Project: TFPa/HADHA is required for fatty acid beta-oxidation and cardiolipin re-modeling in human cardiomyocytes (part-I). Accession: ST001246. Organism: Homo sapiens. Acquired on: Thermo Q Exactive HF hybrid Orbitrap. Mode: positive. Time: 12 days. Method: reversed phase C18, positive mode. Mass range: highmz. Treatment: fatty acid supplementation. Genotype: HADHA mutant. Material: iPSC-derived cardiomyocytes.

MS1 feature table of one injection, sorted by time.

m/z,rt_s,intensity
1451.773,534,1.9e5
1551.098,535,5.2e5
1467.791,535,4.6e5
1468.227,535,4.4e5
1518.028,535,4.3e5
1471.743,535,4.1e5
1449.809,535,3.1e5
1509.047,535,3.0e5
1467.834,535,2.9e5
1433.976,535,1.8e5
1479.943,535,8.5e4
1428.986,535,8.0e4
1472.179,535,2.9e5
1786.224,536,2.3e5
1500.421,536,1.3e5
1506.438,536,5.8e5
1517.022,536,3.4e5
1512.919,536,2.1e5
1496.450,536,1.8e5
1504.932,536,6.3e5
1509.909,536,3.4e5
1490.926,536,2.7e5
1510.414,536,1.6e5
1482.442,536,1.3e5
1493.436,536,1.1e5
1488.429,536,8.0e4
1501.918,537,1.2e5
1434.957,537,1.2e5
1499.421,537,1.1e5
1516.427,537,6.7e5
1546.905,537,1.8e5
1517.430,538,4.2e5
1544.906,538,1.6e5
1525.418,538,6.5e4
1547.412,538,8.6e4
1543.397,538,7.2e4
1545.905,538,2.5e5
1522.405,538,7.9e4
1553.900,538,7.2e4
1506.946,539,4.6e5
1504.436,539,1.1e5
1583.913,539,8.8e4
1584.387,539,7.0e4
1604.364,539,6.7e4
1501.428,539,5.3e4
1568.410,539,5.1e4
1546.406,539,2.2e5
1574.382,539,1.0e5
1563.098,539,9.4e4
1556.408,539,7.2e4
1567.873,539,7.1e4
1554.413,539,6.7e4
1605.879,539,6.2e4
1586.389,539,6.0e4
1521.054,539,4.9e4
1544.413,539,4.6e4
1518.443,540,6.0e5
1573.884,540,3.4e5
1558.413,540,2.4e5
1514.940,540,2.2e5
1450.144,540,1.8e5
1515.433,540,1.6e5
1576.393,540,1.3e5
1526.923,540,1.2e5
1494.190,540,9.3e4
1603.900,540,9.2e4
1551.892,540,8.6e4
1613.888,540,8.1e4
1523.414,540,8.0e4
1493.236,540,8.0e4
1562.885,540,7.4e4
1616.370,540,7.3e4
1578.119,540,7.2e4
1450.079,540,6.9e4
1540.421,540,6.2e4
1699.819,540,5.9e4
1537.418,540,5.8e4
1533.404,540,5.8e4
1540.925,540,5.4e4
1590.869,540,5.4e4
1548.412,540,5.1e4
1632.347,540,5.0e4
1577.113,540,4.3e4
1528.934,540,2.9e5
1555.904,540,1.3e5
1544.938,540,1.1e5
1593.877,540,9.7e4
1578.900,540,8.9e4
1527.429,540,8.6e4
1693.805,540,6.2e4
1643.879,540,5.7e4
1655.839,540,5.3e4
1542.445,541,1.9e5
1584.911,541,1.1e5
1589.890,541,9.7e4
1590.426,541,9.5e4
1629.374,541,6.8e4
1547.902,541,5.9e4
1591.905,541,5.5e4
1645.346,541,4.5e4
1603.362,541,4.5e4
1610.928,541,4.3e4
1614.370,541,4.2e4
1610.383,541,4.0e4
1519.448,541,3.4e5
1530.945,541,2.6e5
1531.451,541,2.3e5
1559.918,541,1.7e5
1557.912,541,1.6e5
1657.856,541,1.2e5
1593.445,541,1.0e5
1525.919,541,7.2e4
1577.398,541,6.8e4
1567.407,541,5.3e4
1564.892,541,5.1e4
1612.859,541,4.8e4
1553.394,541,4.7e4
1536.417,541,4.5e4
1597.389,541,4.2e4
1599.901,541,2.6e5
1456.009,541,1.6e5
1459.963,541,1.1e5
1600.400,541,9.9e4
1570.912,541,7.5e4
1539.929,541,7.4e4
1690.804,541,5.5e4
1623.874,541,5.3e4
1651.845,541,5.0e4
1659.360,541,4.5e4
1676.833,541,4.3e4
1619.369,541,4.2e4
1437.980,541,1.7e5
1616.874,541,1.3e5
1660.862,541,1.2e5
1631.843,541,1.1e5
1572.425,541,1.1e5
1589.398,541,9.7e4
1604.872,541,7.6e4
1560.417,541,7.6e4
1629.877,541,7.4e4
1684.875,541,6.4e4
1585.382,541,6.3e4
1645.847,541,5.4e4
1627.911,541,5.2e4
1654.840,541,4.5e4
1676.331,541,4.4e4
1774.773,541,4.3e4
1548.877,541,4.2e4
1609.925,541,4.0e4
1656.848,542,6.4e4
1512.426,542,5.8e4
1550.427,542,5.0e4
1580.898,542,4.5e4
1694.810,542,4.0e4
1642.881,542,7.7e4
1662.874,542,5.4e4
1677.828,542,5.4e4
1561.877,542,4.3e4
1461.971,542,4.4e4
1615.881,543,7.6e4
1644.864,543,4.9e4
1688.840,543,4.2e4
1639.902,543,4.1e4
1373.949,543,1.0e5
1390.975,543,9.1e4
1626.910,543,6.4e4
1704.812,543,4.3e4
1659.862,543,1.6e5
1395.930,543,8.5e4
1715.812,543,6.5e4
1692.804,544,5.6e4
1675.828,544,5.1e4
1689.797,544,5.1e4
1468.930,545,8.6e4
1776.774,545,4.5e4
1686.880,546,4.3e4
1775.775,546,4.5e4
1399.964,547,6.2e5
1524.996,547,5.4e5
1545.981,547,2.6e5
1443.926,547,2.0e5
1567.964,547,1.7e5
1466.919,547,1.2e5
1505.024,547,8.9e4
1626.927,547,8.6e4
1469.436,547,8.1e4
1555.440,547,6.2e4
1742.832,547,5.2e4
1683.872,547,4.4e4
1625.926,547,5.1e4
1523.877,547,4.4e4
1584.932,548,5.6e4
1555.453,548,4.3e4
1416.991,548,5.7e5
1480.432,548,7.3e4
1685.879,548,5.6e4
1457.938,548,5.0e4
1421.946,548,5.6e5
1400.968,548,5.0e5
1465.912,548,1.6e5
1562.385,548,4.3e4
1635.356,548,4.3e4
1549.883,549,2.0e5
1608.843,549,1.0e5
1610.840,549,8.8e4
1612.855,549,5.5e4
1555.946,549,4.9e4
1479.917,549,6.8e4
1550.381,549,4.1e4
1611.849,549,5.0e4
1480.931,549,1.3e5
1522.402,549,7.6e4
1609.838,549,7.5e4
1457.431,549,7.3e4
1485.898,549,6.2e4
1468.429,549,5.6e4
1533.396,549,5.5e4
1491.930,550,5.9e5
1550.888,550,2.0e5
1492.430,550,1.7e5
1634.850,550,1.1e5
1384.253,550,1.0e5
1607.837,550,7.2e4
1612.877,550,6.3e4
1563.387,550,6.1e4
1479.422,550,6.0e4
1592.365,550,4.6e4
1489.423,550,4.1e4
1517.436,550,1.9e5
1481.436,550,1.6e5
1470.442,550,1.5e5
1464.923,550,7.8e4
1560.922,550,7.7e4
1564.894,550,7.5e4
1551.387,550,4.4e4
1695.818,550,4.3e4
1618.884,550,5.2e4
1417.995,551,4.9e5
1505.935,551,3.3e5
1494.442,551,3.3e5
1576.903,551,3.2e5
1482.949,551,2.6e5
1447.027,551,1.7e5
1576.395,551,9.3e4
1635.857,551,9.1e4
1402.973,551,9.1e4
1502.425,551,8.3e4
1579.901,551,8.1e4
1553.895,551,7.0e4
1590.399,551,6.9e4
1513.424,551,6.1e4
1591.870,551,6.0e4
1526.906,551,5.0e4
1607.373,551,4.7e4
1501.420,551,4.5e4
1554.404,551,4.5e4
1561.407,551,4.4e4
1511.411,551,4.4e4
1430.996,551,4.3e4
1484.454,552,2.2e5
1563.887,552,8.5e4
1523.413,552,7.3e4
1565.890,552,6.9e4
1605.878,552,6.6e4
1536.418,552,6.1e4
1526.426,552,4.9e4
1556.407,552,4.8e4
1490.431,552,5.8e4
1518.441,552,4.2e5
1545.050,552,1.3e5
1546.899,552,1.2e5
1569.880,552,8.7e4
1545.406,552,8.4e4
1472.454,552,7.5e4
1549.422,552,6.2e4
1507.952,553,6.6e5
1523.992,553,5.8e5
1539.097,553,4.1e5
1469.237,553,3.3e5
1483.952,553,3.3e5
1453.211,553,3.1e5
1474.190,553,2.4e5
1554.114,553,2.2e5
1485.469,553,2.0e5
1513.929,553,1.9e5
1547.420,553,1.8e5
1586.920,553,1.1e5
1511.063,553,9.9e4
1527.423,553,9.6e4
1512.421,553,9.1e4
1526.089,553,7.1e4
1489.945,553,6.1e5
1493.440,553,2.0e5
1515.434,553,2.0e5
1528.018,553,1.2e5
1572.892,553,1.2e5
1574.074,553,5.1e4
1788.237,554,1.6e5
1468.804,555,2.7e5
1553.115,555,2.6e5
1511.921,555,2.4e5
1548.922,555,1.7e5
1433.983,555,1.4e5
1555.121,555,1.4e5
1554.909,555,9.3e4
1523.065,555,9.2e4
1525.089,555,8.4e4
1486.970,555,5.0e4
1504.444,556,2.5e5
1528.440,556,1.3e5
1565.110,556,6.0e4
1414.979,556,5.3e4
1526.436,557,4.9e4
1748.358,558,2.1e5
1684.341,558,6.4e4
1566.114,558,5.6e4
1712.363,558,5.1e4
1665.454,558,4.5e4
1520.458,558,4.5e5
1531.451,558,3.3e5
1577.902,558,2.9e5
1585.928,558,9.4e4
1469.125,558,8.5e4
1666.455,558,8.2e4
1557.415,558,6.6e4
1566.907,558,6.4e4
1499.470,558,6.0e4
1483.027,558,5.7e4
1558.917,558,4.7e4
1526.911,558,4.6e4
1508.962,558,4.0e5
1528.938,558,8.2e4
1579.410,558,7.4e4
1597.898,558,6.3e4
1537.425,558,5.8e4
1432.004,558,4.2e4
1710.361,558,7.0e4
1599.900,558,6.5e4
1479.224,558,5.5e4
1479.109,558,5.2e4
1685.348,558,5.0e4
1595.382,558,4.4e4
1492.921,559,8.7e4
1580.912,559,6.8e4
1607.888,559,6.0e4
1534.916,559,4.6e4
1509.467,559,4.9e5
1531.952,559,3.2e5
1521.464,559,2.5e5
1560.429,559,1.8e5
1510.974,559,1.7e5
1538.945,559,1.4e5
1633.853,559,1.4e5
1589.409,559,1.3e5
1596.895,559,9.5e4
1578.406,559,9.2e4
1573.932,559,9.0e4
1478.175,559,8.1e4
1496.196,559,7.9e4
1536.420,559,7.3e4
1431.004,559,7.2e4
1413.975,559,6.8e4
1574.907,559,6.7e4
1555.910,559,6.5e4
1620.390,559,6.4e4
1606.377,559,6.4e4
1435.970,559,6.1e4
1495.252,559,6.1e4
1570.418,559,5.3e4
1567.414,559,5.2e4
1648.865,559,5.0e4
1558.418,559,5.0e4
1635.349,559,4.1e4
1589.909,560,1.1e5
1618.888,560,1.0e5
1561.933,560,1.0e5
1632.897,560,5.9e4
1529.940,560,5.7e4
1586.395,560,5.3e4
1639.874,560,4.8e4
1571.890,560,4.6e4
1549.905,560,4.3e4
1546.969,560,1.2e5
1568.922,560,5.0e4
1633.395,560,4.3e4
1522.477,560,2.1e5
1544.461,560,1.4e5
1547.901,560,7.4e4
1549.425,560,6.0e4
1582.921,560,4.3e4
1675.837,560,4.1e4
1530.948,561,2.4e5
1533.466,561,2.1e5
1559.925,561,1.2e5
1659.871,561,1.2e5
1591.905,561,8.3e4
1693.811,561,7.7e4
1615.900,561,7.2e4
1618.386,561,6.4e4
1629.926,561,6.0e4
